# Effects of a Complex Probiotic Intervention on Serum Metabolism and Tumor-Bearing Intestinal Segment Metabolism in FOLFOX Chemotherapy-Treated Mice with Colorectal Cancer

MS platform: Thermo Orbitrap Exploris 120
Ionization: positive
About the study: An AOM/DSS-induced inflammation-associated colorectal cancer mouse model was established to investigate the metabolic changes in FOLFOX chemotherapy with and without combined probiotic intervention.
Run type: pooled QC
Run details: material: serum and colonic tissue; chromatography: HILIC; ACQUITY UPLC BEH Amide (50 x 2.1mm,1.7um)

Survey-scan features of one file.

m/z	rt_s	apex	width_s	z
390.156	48	1.8e5	23	-
109.059	48	1.7e5	24	-
279.159	48	5.6e5	75	-
221.092	48	3.4e5	9	-
614.484	48	3.0e5	40	-
445.288	48	3.0e5	11	-
148.060	48	2.8e5	31	-
1046.595	48	1.9e5	4	-
464.283	48	1.9e5	9	-
128.071	48	1.8e5	25	-
228.196	48	1.8e5	27	-
130.050	48	1.3e5	5	-
192.048	49	2.5e6	5	1
209.074	49	1.2e6	5	1
684.203	49	4.2e5	60	-
289.031	49	4.0e5	6	-
170.079	49	3.9e5	31	-
568.341	49	3.3e5	17	-
139.050	49	3.1e5	4	-
174.128	49	1.9e5	56	-
385.306	49	1.9e5	21	-
1074.626	49	1.8e5	3	-
270.112	49	1.6e5	23	-
166.050	49	1.5e5	7	-
910.539	49	1.3e5	5	-
88.076	50	1.6e6	31	-
186.222	50	1.2e6	56	1
524.371	50	5.0e5	28	1
372.274	50	3.7e5	6	-
173.067	50	3.5e5	6	-
790.560	50	2.7e5	5	-
118.086	50	2.5e5	34	-
867.542	50	2.2e5	21	-
1048.606	50	2.2e5	3	-
311.013	50	2.1e5	5	-
189.066	50	2.1e5	30	-
219.076	50	2.1e5	23	-
326.987	50	1.7e5	5	-
566.514	50	1.4e5	7	-
175.985	50	1.4e5	5	-
260.186	50	1.3e5	3	-
776.577	50	1.6e6	11	1
308.139	50	1.7e5	5	-
411.322	50	1.7e5	14	-
223.169	50	1.4e5	5	-
98.975	50	1.3e5	4	-
331.190	50	1.2e5	3	-
678.470	51	4.6e5	15	-
177.066	51	4.5e5	29	-
317.211	51	3.3e5	7	-
333.206	51	2.8e5	3	-
319.227	51	2.7e5	7	-
307.108	51	2.6e5	30	-
301.216	51	2.5e5	5	-
909.535	51	2.2e5	21	-
865.528	51	2.2e5	11	-
519.404	51	2.1e5	3	-
438.379	51	1.8e5	39	-
92.037	51	1.7e5	56	-
377.230	51	1.7e5	5	-
882.505	51	1.7e5	5	-
487.800	51	1.7e5	10	-
400.305	51	1.7e5	5	-
257.059	51	1.4e5	3	-
569.342	51	1.1e5	8	-
175.082	52	1.4e6	5	-
103.050	52	5.5e5	5	-
237.148	52	4.0e5	7	-
115.050	52	2.6e5	5	-
213.038	52	2.2e5	5	-
791.566	52	2.2e5	15	-
121.032	52	1.9e5	13	-
467.301	52	1.8e5	11	-
209.023	52	1.6e5	10	-
289.183	52	1.3e5	11	-
197.064	52	7.8e5	5	-
180.088	52	2.5e5	5	-
85.040	52	1.7e5	3	-
312.217	52	1.6e5	12	-
132.987	52	1.6e5	9	-
893.561	52	1.5e5	20	-
571.461	52	1.0e5	3	-
144.982	53	1.0e6	26	-
146.980	53	4.8e5	27	-
402.358	53	2.9e5	5	-
235.119	53	2.4e5	7	-
227.994	53	1.8e5	14	-
771.485	53	1.4e5	14	-
148.961	53	1.3e5	4	-
452.395	53	1.3e5	23	-
854.558	53	1.0e5	15	-
303.124	53	1.0e5	4	-
320.103	53	8.5e4	6	-
191.077	54	3.4e5	3	-
246.170	54	1.7e5	3	-
239.164	54	1.6e5	5	-
88.039	54	1.6e5	4	-
161.044	54	1.3e5	11	-
139.123	54	1.3e5	29	-
821.646	54	1.2e5	7	-
202.216	54	6.2e5	7	-
154.097	54	5.9e5	6	-
213.059	54	5.1e5	5	-
97.040	54	3.4e5	30	-
750.564	54	3.1e5	10	-
229.033	54	2.3e5	5	-
533.286	54	1.8e5	12	-
679.473	54	1.7e5	15	-
143.081	54	1.6e5	14	-
725.560	54	1.6e5	19	-
326.081	54	1.2e5	5	-
758.223	54	1.2e5	7	-
88.051	54	1.1e5	17	-
120.065	55	6.8e5	29	-
822.540	55	3.8e5	16	-
676.455	55	2.1e5	11	-
174.066	55	1.6e5	19	-
757.624	55	1.0e5	3	-
512.306	55	9.7e4	8	-
145.076	56	9.8e5	5	-
441.049	56	3.7e5	6	-
493.292	56	2.5e5	18	-
329.140	56	2.3e5	23	-
258.108	56	1.7e5	3	-
204.077	56	1.5e5	21	-
873.560	56	1.5e5	18	-
596.415	56	1.3e5	17	-
195.123	56	8.7e4	5	-
748.617	56	8.4e4	5	-
902.576	56	1.7e6	38	-
137.046	56	7.4e5	6	-
848.559	56	6.1e5	21	-
457.023	56	5.2e5	6	-
844.527	56	4.8e5	24	-
300.253	56	2.0e5	5	-
850.569	56	2.0e5	15	-
908.536	56	1.9e5	19	-
846.538	56	1.8e5	19	-
751.568	56	1.6e5	11	-
851.637	56	1.5e5	15	-
274.958	56	1.5e5	5	-
801.551	56	1.5e5	13	-
674.439	56	1.4e5	13	-
838.567	56	1.2e5	9	-
924.509	56	1.1e5	8	-
206.066	56	1.1e5	3	-
721.557	56	9.9e4	6	-
802.673	56	9.8e4	13	-
91.618	56	9.4e4	4	-
243.010	56	8.5e4	3	-
130.159	57	1.3e6	5	-
222.058	57	5.0e5	11	-
904.584	57	3.9e5	33	-
90.055	57	3.5e5	31	-
758.498	57	2.9e5	11	-
258.984	57	1.8e5	6	-
289.064	57	1.5e5	12	-
103.039	57	1.4e5	27	-
430.377	57	1.2e5	5	-
722.562	57	9.8e4	7	-
827.567	58	2.8e5	19	-
292.158	58	1.1e5	6	-
309.095	58	1.0e5	3	-
742.575	58	1.0e5	7	-
651.443	58	2.3e5	15	-
531.270	58	1.5e5	9	-
96.044	58	1.2e5	13	-
321.060	59	5.9e5	7	-
305.085	59	4.2e5	6	-
246.134	59	1.5e5	7	-
144.066	59	9.9e4	7	-
98.060	59	9.5e4	3	-
151.061	60	1.2e6	6	-
283.103	60	8.6e5	5	1
138.055	60	6.7e5	5	-
777.562	60	2.9e5	9	-
453.343	60	1.7e5	13	-
98.975	60	1.3e5	12	-
879.579	60	9.8e4	6	-
628.195	60	9.5e4	12	-
142.050	60	9.2e4	7	-
716.556	60	8.1e4	6	-
114.091	60	6.0e5	25	-
186.076	60	5.9e5	5	-
87.055	60	2.8e5	35	-
218.211	60	2.4e5	5	-
102.091	60	2.4e5	56	-
111.092	60	1.8e5	35	-
545.035	60	1.2e5	8	-
910.541	60	8.8e4	4	-
848.655	60	8.5e4	10	-
662.439	60	7.9e4	5	-
650.439	61	5.8e5	17	-
181.028	61	3.8e5	26	-
184.003	61	8.7e4	5	-
139.915	62	1.1e5	7	-
919.575	62	9.4e4	10	-
571.462	62	8.9e4	8	-
596.342	62	8.6e4	7	-
140.002	62	7.8e5	23	-
104.107	62	3.2e5	10	-
206.081	62	2.0e5	6	-
543.038	62	1.7e5	13	-
925.509	62	9.4e4	8	-
107.967	62	8.7e4	6	-
172.153	62	8.2e4	4	-
176.071	63	1.7e6	5	1
165.051	63	3.0e5	20	-
158.012	63	2.9e5	21	-
158.972	63	2.8e5	10	-
233.092	63	2.7e5	26	-
257.090	63	1.5e5	7	-
757.590	63	1.2e5	11	-
351.216	63	1.0e5	10	-
217.097	63	7.9e4	3	-
222.020	64	7.2e5	7	-
206.046	64	5.2e5	6	-
160.060	64	3.7e5	24	-
386.200	64	1.5e5	9	-
273.064	64	1.5e5	6	-
176.983	64	1.4e5	8	-
157.975	64	1.3e5	16	-
70.029	64	1.2e5	14	-
142.035	64	1.2e5	10	-
829.680	64	1.1e5	15	-
757.623	64	1.1e5	9	-
234.100	64	1.1e5	3	-
114.055	64	9.4e4	9	-
888.563	64	8.5e4	9	-
371.228	64	8.0e4	5	-
199.999	64	4.7e5	13	-
200.997	64	3.1e5	28	-
375.130	64	3.0e5	9	-
98.071	64	1.7e5	37	-
905.591	64	1.5e5	23	-
129.102	64	1.3e5	17	-
520.509	64	8.1e4	7	-
585.477	64	7.9e4	5	-
199.001	65	6.6e5	27	-
122.081	65	6.0e5	31	-
512.468	65	5.1e5	11	-
918.569	65	1.8e5	25	-
277.068	65	1.7e5	4	-
900.560	65	1.5e5	23	-
175.985	65	1.4e5	9	-
293.029	65	1.0e5	3	-
174.185	66	1.5e6	5	1
903.579	66	9.0e5	37	-
776.558	66	7.5e5	16	-
249.028	66	4.5e5	5	-
884.567	66	1.9e5	21	-
252.003	66	1.7e5	5	-
89.071	66	1.5e5	18	-
303.124	66	1.0e5	6	-
219.174	66	9.8e4	4	-
920.585	66	2.0e5	26	-
482.324	66	1.4e5	10	-
758.639	66	1.3e5	5	-
136.062	67	5.4e5	7	-
513.471	67	1.9e5	9	-
845.594	67	1.9e5	6	-
324.059	68	1.6e6	3	-
129.066	68	1.2e6	27	-
416.301	68	6.9e5	4	1
127.098	68	4.9e5	15	-
243.098	68	4.3e5	6	-
409.199	68	3.7e5	5	-
554.324	68	3.3e5	10	-
829.620	68	2.8e5	7	1
393.225	68	2.8e5	6	-
510.356	68	2.7e5	9	-
204.086	68	2.0e5	7	-
186.066	68	1.9e5	30	-
291.113	68	1.8e5	26	-
530.325	68	1.7e5	5	-
331.205	68	1.4e5	6	-
866.545	68	1.4e5	7	-
556.442	68	1.4e5	21	-
304.108	68	1.3e5	15	-
126.066	68	1.2e5	18	-
213.077	68	1.2e5	16	-
282.279	68	1.1e5	17	-
276.196	68	1.1e5	5	-
131.082	68	1.1e5	13	-
886.557	68	1.1e5	15	-
308.085	68	8.1e5	3	-
162.066	68	4.2e5	19	-
907.530	68	3.3e5	19	-
150.076	68	2.4e5	10	-
169.061	68	2.4e5	29	-
510.452	68	2.3e5	11	-
923.504	68	2.3e5	23	-
165.066	68	2.1e5	13	-
337.143	68	1.8e5	20	-
231.088	68	1.5e5	17	-
132.065	68	1.5e5	22	-
774.540	68	1.4e5	7	-
339.134	68	1.2e5	12	-
363.217	69	1.3e6	5	1
112.050	69	9.9e5	5	-
267.059	69	4.5e5	3	-
96.922	69	3.1e5	11	-
85.028	69	2.5e5	43	-
89.035	69	1.4e5	9	-
930.606	69	1.4e5	3	-
353.232	69	1.3e5	22	-
114.893	69	1.2e5	5	-
841.716	69	1.1e5	7	-
89.514	69	9.6e4	3	-
257.113	70	1.5e6	5	1
159.076	70	9.7e5	48	-
210.134	70	9.6e5	6	-
335.222	70	5.9e5	8	1
220.108	70	3.3e5	38	-
498.325	70	2.2e5	7	-
197.973	70	1.8e5	14	-
80.948	70	1.7e5	34	-
883.555	70	1.6e5	6	-
305.976	70	1.5e5	5	-
299.089	70	1.4e5	21	-
454.293	70	1.4e5	4	-
496.340	70	1.4e5	15	-
915.571	70	1.3e5	21	-
512.415	70	1.0e5	17	-
245.077	70	1.5e6	5	1
777.592	70	9.5e5	23	-
79.452	70	9.4e5	3	-
79.230	70	9.1e5	3	-
716.024	70	4.7e5	21	-
203.081	70	4.0e5	46	-
366.081	70	2.6e5	11	-
262.103	70	2.1e5	3	-
362.974	70	2.0e5	12	-
288.005	70	1.5e5	19	-
207.072	70	1.4e5	6	-
313.078	70	1.3e5	3	-
79.008	71	1.2e6	3	-
731.999	71	1.1e6	13	-
737.990	71	6.4e5	15	-
730.002	71	6.1e5	15	-
741.099	71	5.8e5	10	-
718.021	71	5.6e5	19	-
360.976	71	4.6e5	12	-
720.019	71	4.5e5	21	-
739.101	71	4.4e5	12	-
345.002	71	3.3e5	21	-
343.263	71	2.7e5	8	-
290.002	71	2.5e5	15	-
745.092	71	2.4e5	13	-
156.984	71	1.9e5	7	-
291.999	71	1.8e5	22	-
91.966	71	1.7e5	9	-
89.849	71	1.0e5	5	-
733.996	72	1.4e6	15	-
743.096	72	4.5e5	13	-
714.029	72	2.4e5	21	-
341.008	72	2.2e5	19	-
368.078	72	2.2e5	13	-
728.005	72	1.6e5	21	-
484.436	72	1.5e5	9	-
205.075	72	1.5e5	7	-
364.084	72	1.5e5	3	-
672.526	72	1.3e5	15	-
358.980	72	5.2e5	12	-
356.982	72	2.6e5	11	-
876.565	72	2.5e5	19	1
723.532	72	1.6e5	6	-
747.090	72	1.1e5	3	-
391.053	73	2.0e6	21	-
658.066	73	1.0e6	23	-
389.056	73	9.3e5	21	-
230.046	73	6.1e5	16	-
229.082	73	5.4e5	5	-
815.079	73	4.5e5	20	-
778.594	73	4.4e5	17	-
234.040	73	3.6e5	17	-
472.555	73	2.0e5	19	-
181.061	73	1.9e5	4	-
563.523	73	1.8e5	11	-
871.576	73	1.6e5	27	-
283.050	74	3.6e6	21	-
448.051	74	2.7e6	21	-
499.057	74	2.3e6	21	1
721.055	74	2.3e6	19	1
393.050	74	2.1e6	21	-
497.060	74	1.8e6	21	-
79.452	74	1.5e6	18	-
442.059	74	1.4e6	21	-
344.041	74	1.3e6	16	-
289.041	74	1.3e6	18	-
395.047	74	1.1e6	23	-
735.993	74	1.1e6	13	-
605.062	74	1.0e6	19	-
503.051	74	8.6e5	24	-
232.043	74	7.7e5	15	-
78.786	74	7.7e5	20	-
339.047	74	7.6e5	15	-
662.060	74	7.1e5	29	-
656.069	74	6.2e5	15	-
495.062	74	5.9e5	23	-
